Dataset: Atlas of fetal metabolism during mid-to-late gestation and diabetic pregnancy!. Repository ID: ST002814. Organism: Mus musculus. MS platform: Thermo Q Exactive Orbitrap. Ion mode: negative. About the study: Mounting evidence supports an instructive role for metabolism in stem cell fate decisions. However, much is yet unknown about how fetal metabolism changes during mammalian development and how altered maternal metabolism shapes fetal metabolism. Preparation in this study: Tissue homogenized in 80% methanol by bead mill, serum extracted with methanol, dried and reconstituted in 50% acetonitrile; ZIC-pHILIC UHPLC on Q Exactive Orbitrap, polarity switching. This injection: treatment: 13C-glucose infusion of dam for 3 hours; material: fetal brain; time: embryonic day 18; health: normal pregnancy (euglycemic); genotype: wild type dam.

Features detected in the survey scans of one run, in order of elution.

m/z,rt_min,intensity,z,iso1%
72.0077,8.01,4.6e4,-,-
349.1190,8.01,3.1e4,-,-
105.0543,8.01,2.9e4,-,-
96.9933,8.07,1.8e5,-,-
148.0312,8.07,1.8e5,-,-
147.0950,8.07,1.7e5,-,-
96.9584,8.07,1.7e5,-,-
244.0152,8.07,1.7e5,-,-
148.0988,8.07,1.6e5,-,-
244.1590,8.07,1.6e5,-,-
244.1022,8.07,1.2e5,-,-
166.0282,8.07,1.1e5,-,-
146.0614,8.07,1.1e5,-,-
389.0956,8.07,7.8e4,-,-
226.0476,8.07,7.5e4,-,-
170.0330,8.07,5.9e4,-,-
357.1538,8.07,5.8e4,-,-
96.9438,8.07,4.9e4,-,-
242.0790,8.07,4.9e4,-,-
128.0181,8.07,3.3e4,-,-
266.0406,8.07,3.1e4,-,-
132.0687,8.12,1.5e5,-,-
343.0900,8.12,1.2e5,-,-
96.9569,8.12,9.9e4,-,-
267.0715,8.12,8.4e4,-,-
687.2240,8.12,6.1e4,-,-
382.0996,8.12,5.6e4,-,-
504.1585,8.12,4.8e4,-,-
283.0973,8.12,4.1e4,-,-
532.1532,8.17,1.9e5,-,-
116.0452,8.17,1.4e5,-,-
131.9880,8.17,1.4e5,-,-
71.0122,8.17,1.2e5,-,-
132.0110,8.17,1.2e5,-,-
217.0821,8.17,6.3e4,-,-
397.1285,8.17,5.7e4,-,-
343.0751,8.17,5.3e4,-,-
664.1886,8.17,4.7e4,-,-
184.9872,8.17,4.4e4,-,-
96.9835,8.17,2.1e4,-,-
117.0088,8.17,2.0e4,-,-
196.0214,8.22,1.3e5,-,-
371.0699,8.22,1.2e5,-,-
182.9369,8.22,1.1e5,-,-
132.0337,8.22,1.0e5,-,-
182.9544,8.22,7.8e4,-,-
133.0259,8.22,6.3e4,-,-
116.0056,8.22,6.2e4,-,-
130.0334,8.22,4.5e4,-,-
142.0496,8.22,3.6e4,-,-
132.0201,8.22,2.8e4,-,-
329.0596,8.27,1.3e5,1,31
154.0110,8.27,1.0e5,-,-
287.0491,8.27,7.8e4,-,-
159.0288,8.27,4.6e4,-,-
236.0767,8.27,4.2e4,-,-
243.0978,8.27,4.2e4,-,-
247.0385,8.27,4.0e4,-,-
385.1278,8.27,3.5e4,-,-
268.0853,8.27,2.5e4,-,-
95.0037,8.27,2.4e4,-,-
558.0628,8.32,1.0e5,-,-
354.0716,8.32,7.8e4,-,-
341.1080,8.32,7.4e4,-,-
162.0394,8.32,6.2e4,-,-
307.0536,8.32,6.2e4,-,-
191.0881,8.32,6.0e4,-,-
308.0982,8.32,2.6e4,-,-
349.0638,8.38,1.4e5,-,-
305.0468,8.38,1.2e5,-,-
274.1040,8.38,1.1e5,-,-
478.0888,8.38,8.9e4,-,-
248.9831,8.38,7.0e4,-,-
194.0115,8.38,5.4e4,-,-
192.9871,8.38,5.0e4,-,-
191.0091,8.38,4.8e4,-,-
162.0218,8.38,4.7e4,-,-
206.0118,8.38,4.0e4,-,-
130.9973,8.38,3.2e4,-,-
290.0334,8.38,2.0e4,-,-
224.0225,8.43,1.5e5,-,-
366.0425,8.43,1.1e5,-,-
203.0663,8.43,8.3e4,-,-
367.0512,8.43,8.1e4,-,-
495.0409,8.43,6.6e4,-,-
390.9807,8.43,6.3e4,-,-
409.0422,8.43,5.4e4,-,-
225.0260,8.43,4.7e4,-,-
170.9460,8.43,4.3e4,-,-
260.0229,8.43,3.3e4,-,-
184.8928,8.43,3.3e4,-,-
218.0298,8.43,2.6e4,-,-
364.9841,8.43,2.4e4,-,-
85.0281,8.49,1.5e5,-,-
362.0312,8.49,8.2e4,-,-
598.0344,8.49,8.1e4,-,-
385.0622,8.49,7.3e4,-,-
427.0521,8.49,7.0e4,-,-
190.9904,8.49,5.8e4,-,-
393.0941,8.49,5.3e4,-,-
344.0382,8.49,4.9e4,-,-
517.1108,8.49,4.5e4,-,-
144.0051,8.49,4.4e4,-,-
150.9932,8.49,4.0e4,-,-
425.0372,8.49,3.5e4,-,-
337.0409,8.49,3.2e4,-,-
208.9964,8.49,2.7e4,-,-
399.0407,8.49,2.7e4,-,-
288.0053,8.49,2.5e4,-,-
281.2675,8.49,1.8e4,-,-
611.0891,8.54,2.0e5,-,-
232.0096,8.54,1.8e5,-,-
258.0379,8.54,1.6e5,-,-
298.0230,8.54,1.5e5,-,-
448.0033,8.54,1.2e5,-,-
817.1088,8.54,1.2e5,-,-
229.0822,8.54,1.1e5,-,-
120.9794,8.54,1.0e5,-,-
515.0541,8.54,1.0e5,-,-
290.9671,8.54,9.6e4,-,-
130.0608,8.54,9.4e4,-,-
853.0498,8.54,8.8e4,-,-
628.0551,8.54,8.4e4,-,-
533.0647,8.54,8.1e4,-,-
147.0755,8.54,7.7e4,-,-
503.9983,8.54,7.7e4,-,-
447.9900,8.54,6.3e4,-,-
659.0392,8.54,6.2e4,-,-
313.0034,8.54,6.2e4,-,-
211.0247,8.54,5.9e4,-,-
319.0427,8.54,5.5e4,-,-
166.0133,8.54,5.5e4,-,-
431.0374,8.54,4.8e4,-,-
191.0099,8.54,4.7e4,-,-
305.5430,8.54,4.2e4,-,-
355.0513,8.54,3.3e4,-,-
158.9237,8.54,3.0e4,-,-
294.9927,8.54,3.0e4,-,-
417.0513,8.54,2.9e4,-,-
129.0569,8.54,2.7e4,-,-
111.0186,8.54,2.7e4,-,-
421.1155,8.54,2.0e4,-,-
115.0490,8.59,1.3e5,-,-
99.0073,8.59,1.3e5,1,13
171.0400,8.59,1.2e5,-,-
316.0336,8.59,1.1e5,-,-
147.0102,8.59,8.7e4,-,-
212.5064,8.59,8.0e4,-,-
400.0546,8.59,6.4e4,-,-
317.0271,8.59,5.6e4,-,-
425.9972,8.59,4.5e4,-,-
357.0669,8.59,4.2e4,-,-
117.0518,8.59,4.1e4,-,-
616.1482,8.59,3.4e4,-,-
94.9916,8.59,3.4e4,-,-
382.9947,8.59,2.8e4,-,-
454.5707,8.59,2.8e4,-,-
317.1097,8.59,2.7e4,-,-
74.0314,8.59,2.6e4,-,-
159.0651,8.59,2.5e4,-,-
106.5058,8.59,2.5e4,-,-
122.0233,8.59,2.3e4,-,-
246.9609,8.59,2.2e4,-,-
147.0036,8.59,1.8e4,-,-
137.0262,8.59,1.8e4,-,-
120.0280,8.64,1.8e5,-,-
243.0268,8.64,1.7e5,-,-
150.0386,8.64,1.3e5,-,-
73.0281,8.64,1.1e5,-,-
193.0269,8.64,1.1e5,-,-
182.8962,8.64,9.4e4,-,-
360.0153,8.64,6.4e4,-,-
339.0563,8.64,5.5e4,-,-
172.9568,8.64,5.3e4,-,-
131.0247,8.64,5.3e4,-,-
202.0711,8.64,5.1e4,-,-
151.0419,8.64,4.0e4,-,-
251.0028,8.64,3.2e4,-,-
514.0491,8.64,2.8e4,-,-
184.0602,8.64,2.5e4,-,-
275.0444,8.64,2.2e4,-,-
126.0295,8.64,1.6e4,-,-
567.0395,8.69,1.5e5,-,-
492.0655,8.69,1.5e5,-,-
182.9358,8.69,1.1e5,-,-
708.0589,8.69,1.1e5,-,-
147.0084,8.69,1.0e5,-,-
633.0847,8.69,5.7e4,-,-
117.0037,8.69,5.3e4,-,-
464.0465,8.69,4.4e4,-,-
94.9690,8.69,2.4e4,-,-
184.9534,8.69,2.4e4,-,-
182.9498,8.69,1.8e4,-,-
156.0654,8.69,1.7e4,-,-
398.1294,8.75,1.2e5,1,18
182.9880,8.75,1.1e5,-,-
849.0780,8.75,8.1e4,-,-
140.0013,8.75,7.1e4,-,-
179.9905,8.75,5.9e4,-,-
323.0769,8.75,5.6e4,-,-
990.0962,8.75,3.9e4,-,-
539.1481,8.75,3.6e4,-,-
78.9497,8.75,3.4e4,-,-
464.0957,8.75,2.7e4,-,-
444.0184,8.75,2.0e4,-,-
241.2166,8.75,1.8e4,-,-
89.0413,8.75,1.5e4,-,-
161.9924,8.80,2.1e5,-,-
986.1246,8.80,1.7e5,-,-
141.0076,8.80,1.4e5,-,-
867.0866,8.80,6.5e4,-,-
223.9932,8.80,5.8e4,-,-
180.0033,8.80,5.5e4,-,-
172.0239,8.80,5.5e4,-,-
195.9682,8.80,5.2e4,-,-
166.0214,8.80,2.9e4,-,-
282.0272,8.80,2.7e4,-,-
182.9739,8.80,2.6e4,-,-
184.9514,8.80,2.5e4,-,-
605.1146,8.80,2.2e4,-,-
164.9538,8.80,2.0e4,-,-
396.1136,8.80,1.9e4,-,-
347.0389,8.85,2.0e5,-,-
148.0230,8.85,1.9e5,-,-
340.9966,8.85,1.7e5,-,-
103.0297,8.85,1.2e5,-,-
585.0514,8.85,1.2e5,-,-
140.0186,8.85,1.0e5,-,-
726.0690,8.85,9.5e4,-,-
149.0263,8.85,5.0e4,-,-
464.0043,8.85,4.9e4,-,-
160.0237,8.85,4.7e4,-,-
295.0807,8.85,4.1e4,-,-
78.9652,8.85,4.1e4,-,-
260.0882,8.90,1.4e5,-,-
167.9961,8.90,1.3e5,-,-
179.0300,8.90,1.3e5,-,-
201.0507,8.90,1.2e5,-,-
351.0987,8.90,1.1e5,-,-
140.0314,8.90,9.0e4,-,-
447.0944,8.90,8.6e4,-,-
295.9657,8.90,8.1e4,-,-
335.0784,8.90,8.1e4,-,-
276.0830,8.90,7.3e4,-,-
274.1404,8.90,6.7e4,-,-
210.0328,8.90,5.1e4,-,-
184.9323,8.90,4.0e4,-,-
157.0492,8.90,3.1e4,-,-
269.0902,8.90,3.1e4,-,-
361.0063,8.95,2.1e5,-,-
170.9958,8.95,2.1e5,-,-
303.0940,8.95,1.9e5,-,-
240.0176,8.95,1.8e5,-,-
661.0447,8.95,1.6e5,-,-
342.0562,8.95,1.6e5,-,-
520.0254,8.95,1.4e5,-,-
103.0023,8.95,1.1e5,-,-
398.0515,8.95,1.0e5,-,-
802.0639,8.95,9.9e4,-,-
503.1605,8.95,9.7e4,-,-
445.0808,8.95,8.9e4,-,-
139.9982,8.95,8.6e4,-,-
145.0605,8.95,7.4e4,-,-
328.0600,8.95,6.6e4,-,-
232.0212,8.95,6.4e4,-,-
231.0266,8.95,6.3e4,-,-
463.0625,8.95,6.2e4,-,-
304.0701,8.95,6.0e4,-,-
135.0109,8.95,5.9e4,-,-
210.0069,8.95,5.8e4,-,-
207.0439,8.95,5.1e4,-,-
215.0319,8.95,4.7e4,-,-
177.0394,8.95,4.6e4,-,-
448.1123,8.95,4.1e4,-,-
238.1271,8.95,3.8e4,-,-
286.0675,8.95,3.5e4,-,-
306.0934,8.95,3.1e4,-,-
219.9772,9.00,2.1e5,-,-
179.0454,9.00,1.9e5,-,-
297.9548,9.00,1.9e5,-,-
336.0690,9.00,1.9e5,-,-
276.9800,9.00,1.6e5,-,-
163.0236,9.00,1.3e5,-,-
132.9946,9.00,1.2e5,-,-
476.9833,9.00,1.2e5,-,-
277.0802,9.00,1.1e5,-,-
400.0405,9.00,1.1e5,-,-
281.9359,9.00,1.0e5,-,-
498.9665,9.00,1.0e5,-,-
463.1128,9.00,9.7e4,-,-
336.9994,9.00,9.6e4,-,-
547.1673,9.00,8.7e4,-,-
379.0680,9.00,8.4e4,-,-
179.0430,9.00,8.2e4,-,-
182.9546,9.00,7.9e4,-,-
396.0816,9.00,7.2e4,-,-
270.9855,9.00,6.5e4,-,-
235.0129,9.00,6.0e4,-,-
260.1244,9.00,5.0e4,-,-
252.0385,9.00,4.8e4,-,-
415.1015,9.00,4.0e4,-,-
135.0333,9.00,3.5e4,-,-
325.1835,9.00,3.2e4,-,-
394.0664,9.06,1.8e5,-,-
320.9800,9.06,1.8e5,-,-
117.0087,9.06,1.8e5,-,-
291.0119,9.06,1.8e5,-,-
96.9649,9.06,1.7e5,-,-
326.9880,9.06,1.6e5,-,-
362.9954,9.06,1.6e5,-,-
96.9936,9.06,1.6e5,-,-
263.0365,9.06,1.6e5,-,-
609.0636,9.06,1.5e5,-,-
318.9883,9.06,1.4e5,-,-
96.9587,9.06,1.4e5,-,-
439.0848,9.06,1.3e5,-,-
201.0370,9.06,1.3e5,-,-
300.9779,9.06,1.2e5,-,-
440.0328,9.06,1.2e5,-,-
234.9131,9.06,1.0e5,-,-
175.9454,9.06,9.7e4,-,-
431.0354,9.06,9.1e4,-,-
574.9600,9.06,8.4e4,-,-
135.9436,9.06,8.0e4,-,-
420.0206,9.06,7.9e4,-,-
264.0388,9.06,6.9e4,-,-
219.0352,9.06,6.8e4,-,-
96.9549,9.06,6.7e4,-,-
335.1007,9.06,6.6e4,-,-
377.9210,9.06,6.6e4,-,-
523.9970,9.06,6.4e4,-,-
239.0764,9.06,5.8e4,-,-
221.9834,9.06,4.9e4,-,-
206.0660,9.06,4.7e4,-,-
159.0286,9.06,4.2e4,-,-
96.9617,9.06,3.8e4,-,-
182.9456,9.06,2.7e4,-,-
143.0336,9.06,2.7e4,-,-
288.9962,9.11,2.1e5,-,-
133.0287,9.11,1.9e5,-,-
272.9234,9.11,1.9e5,-,-
307.0066,9.11,1.9e5,-,-
387.1166,9.11,1.7e5,-,-
314.8794,9.11,1.6e5,-,-
98.9724,9.11,1.5e5,-,-
158.9240,9.11,1.4e5,-,-
433.9415,9.11,1.4e5,-,-
203.0663,9.11,1.4e5,-,-
96.9715,9.11,1.3e5,-,-
398.9547,9.11,1.3e5,-,-
261.0374,9.11,1.3e5,-,-
255.9121,9.11,1.2e5,-,-
455.9238,9.11,1.2e5,-,-
308.0570,9.11,1.1e5,-,-
96.9785,9.11,9.9e4,-,-
479.0773,9.11,9.3e4,-,-
178.9391,9.11,8.6e4,-,-
125.0230,9.11,7.6e4,-,-
133.0050,9.11,7.3e4,-,-
105.0179,9.11,6.8e4,-,-
225.0608,9.11,6.4e4,-,-
96.9641,9.11,6.1e4,-,-
318.8598,9.11,6.1e4,-,-
276.9703,9.11,5.8e4,-,-
298.8604,9.11,5.7e4,-,-
382.9947,9.11,5.4e4,-,-
141.0178,9.11,5.4e4,-,-
256.9169,9.11,4.4e4,-,-
245.0270,9.11,4.3e4,-,-
137.9392,9.11,4.1e4,-,-
273.0013,9.11,3.5e4,-,-
219.0478,9.11,3.1e4,-,-
352.8894,9.16,1.9e5,-,-
194.8737,9.16,1.9e5,-,-
179.1167,9.16,1.9e5,-,-
133.0061,9.16,1.7e5,-,-
363.0187,9.16,1.7e5,-,-
133.0336,9.16,1.4e5,-,-
134.0570,9.16,1.3e5,-,-
396.9907,9.16,1.2e5,-,-
134.0110,9.16,1.1e5,-,-
416.9652,9.16,1.0e5,-,-
134.9780,9.16,1.0e5,-,-
179.0617,9.16,9.8e4,-,-
225.9841,9.16,9.4e4,-,-
294.9270,9.16,9.3e4,-,-
336.8703,9.16,9.0e4,-,-
133.0217,9.16,8.9e4,-,-
531.9178,9.16,7.7e4,-,-
256.9095,9.16,7.6e4,-,-
133.9985,9.16,7.2e4,-,-
496.9314,9.16,6.2e4,-,-
96.9710,9.16,6.2e4,-,-
72.9916,9.16,5.8e4,-,-
96.9814,9.16,4.4e4,-,-
519.0507,9.16,4.2e4,-,-
139.0057,9.16,4.2e4,-,-
280.0127,9.16,4.0e4,-,-
194.9832,9.16,3.9e4,-,-
406.0339,9.16,3.7e4,-,-
